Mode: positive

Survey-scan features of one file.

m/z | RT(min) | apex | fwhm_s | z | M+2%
496.474 | 16.39 | 5.4e1 | 10 | - | -
482.455 | 16.39 | 4.8e1 | 11 | - | -
548.508 | 16.40 | 8.7e1 | 7 | - | -
692.687 | 16.40 | 6.6e1 | 2 | - | -
139.990 | 16.40 | 6.2e1 | 6 | - | -
736.678 | 16.40 | 2.8e1 | 5 | - | -
733.773 | 16.40 | 1.4e1 | 5 | - | -
575.529 | 16.41 | 6.3e1 | 5 | - | -
677.657 | 16.41 | 5.4e1 | 4 | - | -
441.331 | 16.41 | 5.3e1 | 4 | - | -
671.617 | 16.41 | 4.8e1 | 9 | - | -
484.470 | 16.41 | 4.0e1 | 4 | - | -
655.602 | 16.41 | 3.7e1 | 5 | - | -
544.515 | 16.41 | 2.2e1 | 4 | - | -
562.516 | 16.42 | 9.2e1 | 3 | - | -
683.727 | 16.42 | 1.6e1 | 5 | - | -
602.562 | 16.43 | 9.4e1 | 2 | - | -
656.607 | 16.43 | 5.8e1 | 5 | - | -
687.650 | 16.43 | 4.4e1 | 4 | - | -
140.994 | 16.43 | 3.3e1 | 3 | - | -
788.612 | 16.43 | 3.2e1 | 4 | - | -
147.936 | 16.43 | 3.0e1 | 7 | - | -
733.637 | 16.43 | 2.7e1 | 3 | - | -
770.732 | 16.43 | 1.9e1 | 3 | - | -
610.611 | 16.44 | 9.8e1 | 5 | - | -
678.670 | 16.44 | 8.0e1 | 5 | - | -
714.674 | 16.44 | 4.2e1 | 6 | - | -
414.258 | 16.44 | 1.2e1 | 4 | - | -
536.517 | 16.45 | 9.7e1 | 6 | - | -
567.557 | 16.45 | 8.5e1 | 4 | - | -
522.485 | 16.45 | 6.2e1 | 4 | - | -
535.484 | 16.45 | 6.0e1 | 5 | - | -
184.986 | 16.45 | 4.5e1 | 7 | - | -
673.632 | 16.45 | 5.5e1 | 8 | - | -
265.964 | 16.45 | 4.6e1 | 5 | - | -
744.617 | 16.45 | 3.3e1 | 4 | - | -
670.632 | 16.47 | 5.9e1 | 3 | - | -
645.608 | 16.48 | 7.1e1 | 6 | - | -
560.513 | 16.48 | 6.6e1 | 6 | - | -
512.510 | 16.48 | 6.5e1 | 7 | - | -
813.518 | 16.48 | 5.0e1 | 4 | - | -
732.724 | 16.48 | 4.4e1 | 5 | - | -
136.024 | 16.48 | 3.7e1 | 8 | - | -
458.459 | 16.48 | 1.6e1 | 4 | - | -
662.653 | 16.49 | 1.0e2 | 5 | - | -
658.622 | 16.49 | 8.4e1 | 9 | - | -
649.632 | 16.49 | 6.9e1 | 4 | - | -
657.593 | 16.49 | 5.8e1 | 5 | - | -
170.093 | 16.49 | 1.8e1 | 4 | - | -
610.614 | 16.50 | 1.0e2 | 4 | - | -
510.492 | 16.50 | 6.9e1 | 8 | - | -
103.958 | 16.50 | 2.8e1 | 5 | - | -
693.719 | 16.50 | 2.4e1 | 3 | - | -
496.484 | 16.50 | 5.1e1 | 4 | - | -
115.084 | 16.50 | 2.9e1 | 3 | - | -
616.573 | 16.51 | 9.7e1 | 2 | - | -
676.653 | 16.51 | 9.0e1 | 9 | - | -
621.595 | 16.51 | 8.9e1 | 8 | - | -
692.680 | 16.51 | 7.2e1 | 4 | - | -
663.652 | 16.51 | 6.6e1 | 7 | - | -
631.589 | 16.51 | 6.5e1 | 8 | - | -
730.692 | 16.51 | 4.6e1 | 4 | - | -
703.663 | 16.51 | 3.8e1 | 5 | - | -
596.596 | 16.52 | 1.0e2 | 4 | - | -
674.644 | 16.52 | 8.8e1 | 10 | 1 | -
770.808 | 16.52 | 2.3e1 | 3 | - | -
143.953 | 16.52 | 1.9e1 | 3 | - | -
579.564 | 16.53 | 9.1e1 | 4 | - | -
656.570 | 16.53 | 8.9e1 | 4 | - | -
688.677 | 16.53 | 7.7e1 | 6 | - | -
702.672 | 16.53 | 5.7e1 | 5 | - | -
561.505 | 16.53 | 5.3e1 | 6 | - | -
684.621 | 16.53 | 5.1e1 | 6 | - | -
650.654 | 16.54 | 1.1e2 | 7 | - | -
664.656 | 16.54 | 1.0e2 | 12 | - | -
144.984 | 16.54 | 9.5e1 | 13 | - | -
688.656 | 16.54 | 8.1e1 | 10 | - | -
520.475 | 16.54 | 5.0e1 | 13 | - | -
720.694 | 16.54 | 4.0e1 | 5 | - | -
624.188 | 16.54 | 2.1e1 | 4 | - | -
735.617 | 16.54 | 2.0e1 | 5 | - | -
562.529 | 16.55 | 1.0e2 | 14 | - | -
158.968 | 16.55 | 8.2e1 | 9 | - | -
540.532 | 16.55 | 7.5e1 | 4 | - | -
690.671 | 16.55 | 7.0e1 | 5 | - | -
617.578 | 16.55 | 6.7e1 | 5 | - | -
659.608 | 16.55 | 6.4e1 | 5 | - | -
704.705 | 16.55 | 5.4e1 | 4 | - | -
611.611 | 16.55 | 4.8e1 | 4 | - | -
139.992 | 16.55 | 3.3e1 | 5 | - | -
736.743 | 16.55 | 2.5e1 | 2 | - | -
634.886 | 16.55 | 2.0e1 | 5 | - | -
624.202 | 16.56 | 1.9e1 | 5 | - | -
554.564 | 16.56 | 9.4e1 | 3 | - | -
551.527 | 16.56 | 5.9e1 | 6 | - | -
698.660 | 16.56 | 5.2e1 | 4 | - | -
141.004 | 16.56 | 2.8e1 | 4 | - | -
686.654 | 16.58 | 7.6e1 | 9 | - | -
710.640 | 16.58 | 3.1e1 | 5 | - | -
491.412 | 16.58 | 2.5e1 | 7 | - | -
